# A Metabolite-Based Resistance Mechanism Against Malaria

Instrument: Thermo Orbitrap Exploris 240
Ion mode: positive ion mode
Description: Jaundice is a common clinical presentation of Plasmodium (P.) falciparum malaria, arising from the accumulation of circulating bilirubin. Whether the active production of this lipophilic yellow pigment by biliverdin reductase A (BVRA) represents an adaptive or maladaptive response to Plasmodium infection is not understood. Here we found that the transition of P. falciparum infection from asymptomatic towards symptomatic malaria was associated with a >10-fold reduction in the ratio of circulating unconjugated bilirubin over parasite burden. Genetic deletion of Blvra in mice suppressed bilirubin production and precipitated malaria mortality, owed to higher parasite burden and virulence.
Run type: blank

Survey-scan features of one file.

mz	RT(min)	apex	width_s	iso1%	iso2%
843.5568	16.17	7.5e4	11	-	-
799.5802	16.17	6.0e4	14	-	-
723.2402	16.17	4.8e4	7	-	-
800.1545	16.17	4.4e4	11	-	-
890.4103	16.17	3.5e4	6	-	-
799.7872	16.17	3.4e4	9	-	-
797.0535	16.18	1.1e5	14	-	-
799.5280	16.18	5.4e4	33	-	-
893.9377	16.18	4.3e4	9	-	-
843.8893	16.18	4.2e4	14	-	-
757.4009	16.18	4.2e4	7	-	-
794.7875	16.18	1.9e4	6	-	-
796.9472	16.20	8.1e4	4	-	-
890.5289	16.20	7.7e4	8	-	-
185.9885	16.20	5.1e4	267	-	-
893.4721	16.20	4.2e4	7	-	-
797.4744	16.20	3.4e4	12	-	-
169.1333	16.21	1.5e4	7	-	-
893.5850	16.23	4.3e4	10	-	-
842.1088	16.23	3.2e4	9	-	-
759.6527	16.23	3.2e4	9	-	-
897.2300	16.23	2.6e4	12	-	-
843.9457	16.25	6.3e4	9	73	-
841.0547	16.25	6.1e4	19	-	-
840.5553	16.25	1.9e4	8	-	-
187.9840	16.25	1.5e4	10	-	-
843.7781	16.26	6.8e4	7	-	-
757.2008	16.26	4.5e4	17	-	-
757.2512	16.28	5.6e4	8	-	-
893.3529	16.28	4.7e4	19	-	-
857.4686	16.28	4.0e4	20	-	-
842.8323	16.28	3.9e4	13	-	-
757.3009	16.28	3.1e4	14	-	-
842.8880	16.28	3.0e4	8	-	-
800.2619	16.28	3.0e4	7	-	-
842.9988	16.28	2.4e4	7	-	-
796.3139	16.28	2.3e4	16	-	-
89.0595	16.28	1.9e4	36	-	-
760.4517	16.28	1.5e4	8	-	-
846.0549	16.28	1.4e4	9	-	-
890.9410	16.29	6.7e4	19	-	-
844.1095	16.29	3.4e4	16	-	-
800.8416	16.29	2.6e4	7	-	-
145.9540	16.29	2.1e4	171	-	-
204.0872	16.29	1.9e4	21	-	-
845.9400	16.29	1.8e4	6	-	-
843.6115	16.31	8.2e4	7	-	-
140.9955	16.31	6.2e4	720	-	-
74.0950	16.31	5.5e4	26	-	-
890.9997	16.31	4.3e4	8	-	-
857.5687	16.31	4.1e4	12	-	-
844.2182	16.31	3.0e4	10	-	-
847.1632	16.31	2.7e4	6	-	-
850.1082	16.31	1.7e4	9	-	-
146.0809	16.31	1.5e4	8	-	-
250.1773	16.31	1.4e4	14	-	-
841.5015	16.32	8.3e4	12	-	-
799.3700	16.32	7.6e4	8	-	-
894.0544	16.32	3.7e4	37	-	-
840.9972	16.32	3.0e4	5	-	-
145.0970	16.32	1.5e4	6	-	-
797.2113	16.34	7.6e4	8	-	-
139.9877	16.34	7.0e4	717	-	-
857.3682	16.34	3.4e4	24	-	-
844.3303	16.34	3.0e4	4	-	-
802.3661	16.34	2.8e4	7	-	-
801.5231	16.34	2.5e4	11	-	-
388.3164	16.34	1.9e4	38	-	-
798.9476	16.34	1.8e4	8	-	-
301.2046	16.34	1.7e4	7	-	-
141.1384	16.34	1.6e4	5	-	-
890.4692	16.35	4.8e4	24	-	-
757.5004	16.35	4.3e4	4	-	-
893.2355	16.35	3.8e4	21	-	-
800.2070	16.35	3.4e4	4	-	-
800.3141	16.35	2.3e4	16	-	-
760.4995	16.35	2.3e4	8	-	-
840.2198	16.35	2.0e4	15	-	-
759.2504	16.37	6.2e4	12	-	-
894.1717	16.37	3.6e4	6	-	-
721.3353	16.37	2.4e4	11	-	-
338.2532	16.37	1.7e4	20	-	-
759.2010	16.39	4.0e4	10	-	-
802.2598	16.39	3.4e4	21	-	-
894.1135	16.39	3.1e4	13	-	-
796.7882	16.39	2.2e4	8	-	-
799.7374	16.39	2.0e4	6	-	-
285.9082	16.39	1.7e4	5	-	-
272.1853	16.39	1.3e4	6	-	-
890.6460	16.40	9.5e4	9	-	-
799.3173	16.40	8.1e4	22	-	-
843.7784	16.40	7.6e4	6	-	-
759.5014	16.40	7.5e4	15	-	-
802.3134	16.40	3.4e4	5	-	-
841.6681	16.40	2.6e4	9	-	-
797.8424	16.40	2.1e4	23	-	-
186.9560	16.40	1.4e4	9	-	-
759.3512	16.42	7.8e4	6	-	-
759.4515	16.42	7.1e4	7	-	-
843.8893	16.42	5.7e4	10	-	-
891.1170	16.42	3.8e4	8	-	-
842.7773	16.42	3.0e4	12	-	-
181.9880	16.42	2.3e4	263	-	-
299.1825	16.42	1.5e4	9	-	-
841.5003	16.43	9.7e4	10	-	-
843.8348	16.43	8.6e4	7	-	-
800.1549	16.43	6.7e4	8	-	-
842.8879	16.43	2.5e4	13	-	-
797.7363	16.43	2.5e4	9	-	-
114.0547	16.43	2.3e4	51	-	-
798.5242	16.43	2.1e4	7	-	-
842.4444	16.45	4.5e4	6	-	-
893.9361	16.45	2.9e4	18	-	-
893.4109	16.45	2.6e4	6	-	-
342.9016	16.45	1.4e4	9	-	-
890.5876	16.46	8.5e4	8	-	-
844.2728	16.46	4.4e4	6	108	-
844.3851	16.46	3.6e4	21	-	-
797.4212	16.46	3.3e4	22	-	-
757.5507	16.46	2.9e4	17	-	-
847.8864	16.46	2.6e4	8	-	-
896.7006	16.46	2.6e4	7	-	-
222.1485	16.46	2.0e4	26	-	-
126.0547	16.46	1.8e4	25	-	-
759.5510	16.48	6.9e4	10	-	-
799.1065	16.48	4.2e4	22	-	-
843.9995	16.48	2.8e4	7	-	-
894.1130	16.48	2.1e4	6	-	-
857.5679	16.48	1.9e4	11	-	-
890.7057	16.50	9.4e4	12	-	-
757.1505	16.50	5.3e4	5	-	-
757.1002	16.50	4.1e4	36	-	-
846.8303	16.50	3.7e4	6	-	-
800.1034	16.50	3.5e4	29	-	-
893.5291	16.50	2.6e4	7	-	-
187.9837	16.50	1.7e4	18	-	-
799.6323	16.51	4.6e4	12	-	-
892.9981	16.51	4.2e4	18	-	-
709.5136	16.51	2.3e4	19	-	-
798.6302	16.51	1.8e4	5	-	-
360.8744	16.51	1.7e4	20	-	-
890.5287	16.53	9.1e4	7	-	-
797.3698	16.53	5.3e4	21	-	-
841.6119	16.53	5.0e4	56	-	-
891.0584	16.53	4.5e4	13	-	-
844.6627	16.53	4.0e4	17	-	-
841.0547	16.53	3.6e4	5	-	-
802.0502	16.53	3.3e4	9	-	-
801.7348	16.53	3.3e4	6	-	-
779.6998	16.53	2.9e4	7	-	-
158.9611	16.53	2.8e4	233	-	-
798.6847	16.53	2.5e4	12	-	-
88.1119	16.53	1.9e4	19	-	-
723.3847	16.53	1.4e4	6	-	-
798.2615	16.54	4.8e4	4	-	-
182.9848	16.54	3.3e4	151	-	-
847.7154	16.54	1.8e4	6	-	-
186.9559	16.54	1.7e4	7	-	-
244.1904	16.54	1.6e4	13	-	-
102.0911	16.54	1.4e4	10	-	-
520.3319	16.54	1.3e4	8	-	-
841.1661	16.57	9.5e4	8	-	-
797.3163	16.57	4.7e4	9	-	-
894.2317	16.57	4.4e4	12	-	-
840.2210	16.57	2.6e4	9	-	-
857.6680	16.57	2.3e4	6	-	-
540.4462	16.57	1.6e4	9	-	-
250.1773	16.59	1.4e4	6	-	-
723.1923	16.59	1.3e4	6	-	-
893.4704	16.60	5.1e4	10	-	-
799.8926	16.60	3.4e4	5	-	-
758.6508	16.60	3.4e4	24	-	-
843.2761	16.60	2.2e4	12	-	-
76.0755	16.60	2.0e4	81	-	-
841.1109	16.62	7.6e4	8	-	-
842.8327	16.62	3.0e4	19	-	-
759.2014	16.62	2.5e4	11	-	-
199.9876	16.62	2.2e4	266	-	-
204.0871	16.62	1.9e4	10	-	-
759.2509	16.63	6.0e4	5	-	-
801.3138	16.63	2.2e4	9	-	-
847.8313	16.63	2.1e4	6	-	-
890.7644	16.65	9.2e4	14	-	-
796.8423	16.65	6.0e4	5	-	-
843.1119	16.65	3.9e4	10	-	-
802.1537	16.65	3.1e4	10	-	-
893.0570	16.65	3.0e4	11	-	-
762.1478	16.65	2.8e4	6	-	-
98.0711	16.65	2.2e4	21	-	-
155.1064	16.65	1.9e4	10	-	-
171.1377	16.65	1.6e4	13	-	-
209.1381	16.65	1.5e4	8	-	-
843.7236	16.67	9.3e4	5	-	-
857.3680	16.67	3.7e4	17	-	-
894.1099	16.67	2.1e4	8	-	-
173.1363	16.67	1.8e4	23	-	-
97.0394	16.67	1.5e4	7	-	-
762.0505	16.67	1.4e4	5	-	-
759.4015	16.68	8.1e4	6	-	-
796.8954	16.68	6.3e4	12	-	-
843.7789	16.68	5.9e4	8	-	-
799.4752	16.68	5.3e4	20	-	-
757.3502	16.68	5.0e4	11	-	-
195.9932	16.68	1.5e4	7	-	-
799.2114	16.70	7.4e4	19	-	-
799.5793	16.70	4.6e4	9	-	-
799.2645	16.71	6.2e4	25	-	-
797.2638	16.71	5.4e4	8	-	-
844.4401	16.71	4.2e4	17	-	-
842.4434	16.71	3.4e4	11	-	-
844.8830	16.71	3.3e4	7	-	-
779.5174	16.71	3.2e4	11	-	-
800.3126	16.71	3.2e4	10	-	-
840.4415	16.71	2.6e4	10	-	-
254.1594	16.71	1.7e4	8	-	-
139.0500	16.71	1.7e4	8	-	-
843.4429	16.73	4.4e4	18	-	-
758.5503	16.73	3.2e4	10	-	-
846.1637	16.73	2.6e4	11	-	-
844.2175	16.73	2.5e4	9	-	-
894.4050	16.74	1.6e4	11	-	-
302.1957	16.74	1.4e4	15	-	-
841.5562	16.76	8.5e4	18	-	-
796.7899	16.76	3.6e4	11	-	-
799.0530	16.76	3.5e4	6	-	-
723.3834	16.76	2.8e4	13	-	-
761.4991	16.76	1.7e4	6	-	-
774.5556	16.76	1.6e4	10	-	-
841.3893	16.77	9.3e4	18	-	-
757.4007	16.77	5.3e4	8	-	-
798.5254	16.77	4.2e4	5	-	-
893.2342	16.77	3.4e4	30	-	-
849.1621	16.77	2.0e4	6	-	-
332.3258	16.77	2.0e4	6	-	-
894.1716	16.79	4.6e4	15	-	-
757.2006	16.79	4.6e4	10	-	-
299.9632	16.79	3.5e4	28	-	-
844.0558	16.79	3.1e4	8	-	-
721.3342	16.79	2.5e4	7	-	-
723.3361	16.79	2.5e4	7	-	-
802.2613	16.79	1.7e4	7	-	-
759.2211	16.79	1.4e4	7	-	-
153.0326	16.80	6.1e4	35	-	-
757.3010	16.80	4.8e4	22	-	-
110.0084	16.80	3.6e4	34	-	-
799.9977	16.80	3.4e4	15	-	-
797.3691	16.80	3.1e4	8	-	-
842.3324	16.80	3.1e4	9	-	-
840.9986	16.80	2.8e4	8	-	-
857.2672	16.80	2.5e4	17	-	-
797.4209	16.80	2.5e4	10	-	-
222.1485	16.80	1.9e4	11	-	-
420.3316	16.80	1.6e4	7	-	-
759.3517	16.82	5.7e4	11	-	-
168.1228	16.82	4.7e4	247	-	-
799.1054	16.82	4.7e4	32	-	-
845.6632	16.82	2.8e4	7	-	-
761.6485	16.82	2.4e4	10	-	-
155.0299	16.82	2.1e4	28	-	-
128.0190	16.82	2.0e4	14	-	-
378.3570	16.82	1.7e4	7	-	-
220.9342	16.82	1.4e4	6	-	-
128.1431	16.82	1.4e4	7	-	-
800.1566	16.84	5.9e4	10	-	-
843.3869	16.84	3.0e4	15	-	-
760.4502	16.84	2.2e4	7	-	-
152.0358	16.85	5.2e4	36	-	-
844.4396	16.85	3.5e4	4	-	-
152.0383	16.85	2.2e4	29	-	-
89.0595	16.85	2.2e4	77	-	-
520.3319	16.85	1.7e4	12	-	-
841.1663	16.87	8.6e4	7	-	-
169.0455	16.87	5.0e4	33	-	-
800.0494	16.87	3.4e4	14	-	-
842.7214	16.87	3.2e4	22	-	-
799.7348	16.87	2.3e4	6	-	-
891.0005	16.88	6.8e4	8	-	-
798.6326	16.88	3.8e4	7	-	-
796.2630	16.88	3.0e4	8	-	-
846.0533	16.88	2.1e4	9	-	-
171.1377	16.88	1.5e4	10	-	-
844.5517	16.90	4.6e4	13	-	-
844.8303	16.90	3.6e4	17	-	-
798.5795	16.90	2.5e4	13	-	-
146.0810	16.90	1.5e4	8	-	-
540.4463	16.90	1.3e4	11	-	-
759.5509	16.91	5.9e4	5	-	-
857.4688	16.91	3.4e4	25	-	-
802.1551	16.91	2.6e4	19	-	-
847.1641	16.91	2.2e4	7	-	-
890.4692	16.93	5.5e4	10	-	-
759.2509	16.93	4.3e4	4	-	-
139.0497	16.93	1.5e4	7	-	-
192.0615	16.93	1.4e4	8	-	-
151.0962	16.94	1.1e5	561	-	-
890.4105	16.94	2.9e4	4	-	-
845.8849	16.94	2.5e4	12	-	-
759.7020	16.94	2.4e4	30	-	-
799.8408	16.94	1.7e4	13	-	-
799.1585	16.96	5.0e4	16	-	-
893.1759	16.96	4.8e4	14	-	-
840.9985	16.96	4.3e4	10	-	-
842.5535	16.96	4.2e4	11	-	-
842.1655	16.96	3.4e4	32	-	-
799.0539	16.96	2.8e4	5	-	-
798.3686	16.96	2.5e4	20	-	-
840.4431	16.96	2.0e4	7	-	-
189.0520	16.96	1.9e4	66	-	-
88.1119	16.96	1.6e4	68	-	-
797.3165	16.98	7.2e4	7	-	-
844.6092	16.98	3.8e4	9	-	-
801.5249	16.98	2.3e4	7	-	-
798.6840	16.98	2.1e4	7	-	-
759.2000	16.99	3.0e4	14	-	-
893.5255	16.99	2.7e4	7	-	-
779.3346	16.99	1.8e4	8	-	-
293.1954	16.99	1.8e4	8	-	-
187.9840	16.99	1.6e4	56	-	-
98.0710	16.99	1.5e4	7	-	-
843.4442	17.01	3.4e4	24	67	-
800.2101	17.01	2.9e4	9	-	-
400.3051	17.01	1.3e4	12	-	-
759.2206	17.01	1.2e4	8	-	-
797.2641	17.02	6.8e4	11	-	-
841.7776	17.02	4.1e4	8	-	-
779.6088	17.02	3.4e4	15	-	-
844.2200	17.02	3.0e4	8	-	-
893.8187	17.02	2.2e4	8	-	-
842.2777	17.02	1.9e4	14	-	-
138.0911	17.02	1.6e4	19	-	-
890.9416	17.04	6.6e4	7	-	-
210.1122	17.04	3.9e4	431	-	-
893.2346	17.04	3.9e4	11	-	-
801.9978	17.04	2.2e4	13	-	-
193.1431	17.04	2.2e4	325	-	-
233.0782	17.04	2.0e4	100	-	-
893.4108	17.04	1.9e4	8	-	-
614.4825	17.04	1.7e4	9	-	-
352.2326	17.04	1.6e4	6	-	-
843.8898	17.05	5.4e4	10	-	-
857.3681	17.05	3.9e4	15	-	-
893.4702	17.07	2.8e4	19	73	-
757.5017	17.07	2.3e4	20	-	-
310.2220	17.07	1.7e4	12	-	-
202.1798	17.07	1.4e4	15	-	-
757.3506	17.08	4.5e4	3	-	-
893.1163	17.08	4.1e4	13	-	-
844.2740	17.08	3.0e4	7	-	-
183.0778	17.08	2.1e4	160	-	-
842.4429	17.08	2.0e4	10	-	-
326.3776	17.08	1.5e4	6	-	-
890.8821	17.10	6.8e4	5	-	-
844.3292	17.10	3.6e4	10	-	-
842.3315	17.10	2.7e4	7	131	-
844.3840	17.10	2.6e4	19	-	-
891.5281	17.10	2.2e4	9	-	-
220.9342	17.10	1.8e4	43	-	-
815.3739	17.10	1.6e4	10	-	-
759.4015	17.11	7.1e4	8	-	-
844.4977	17.11	3.2e4	24	-	-
857.5691	17.11	3.2e4	13	-	-
857.2673	17.11	2.8e4	20	-	-
208.1329	17.11	2.3e4	238	-	-
145.9541	17.11	2.0e4	10	-	-
858.2245	17.11	1.8e4	7	-	-
799.9971	17.13	3.9e4	11	-	-
757.4505	17.13	3.2e4	8	-	-
94.0649	17.13	1.4e4	7	-	-
759.4516	17.15	6.0e4	6	-	-
797.3678	17.15	3.3e4	15	-	-
796.7887	17.15	2.7e4	9	-	-
801.5216	17.15	1.9e4	5	-	-
299.1823	17.15	1.5e4	20	-	-
890.8237	17.16	7.7e4	18	-	-
797.4216	17.16	4.2e4	9	-	-
844.6077	17.16	3.5e4	6	-	-
857.1656	17.16	2.2e4	8	-	-
895.7024	17.16	1.9e4	8	-	-
193.9734	17.16	1.8e4	28	-	-
97.0394	17.16	1.5e4	8	-	-
759.3513	17.18	4.8e4	16	-	-
843.9440	17.18	4.8e4	18	-	-
757.2002	17.18	4.3e4	18	-	-
893.9355	17.18	2.9e4	7	-	-
723.1440	17.18	2.3e4	8	-	-
724.4774	17.18	1.2e4	8	-	-
796.9473	17.19	6.1e4	18	-	-
802.1004	17.19	3.0e4	7	-	-
844.6646	17.19	3.0e4	16	-	-
277.1043	17.19	2.1e4	35	-	-
274.9144	17.19	1.7e4	14	-	-
98.0711	17.19	1.6e4	13	-	-
846.1638	17.19	1.5e4	7	-	-
843.1650	17.21	2.8e4	4	-	-
849.2729	17.21	1.6e4	8	-	-
797.1055	17.22	1.0e5	8	-	-
799.5280	17.22	4.9e4	24	-	-
149.9526	17.22	3.3e4	59	-	-
896.2890	17.22	1.9e4	6	-	-
841.1102	17.24	6.2e4	20	37	-
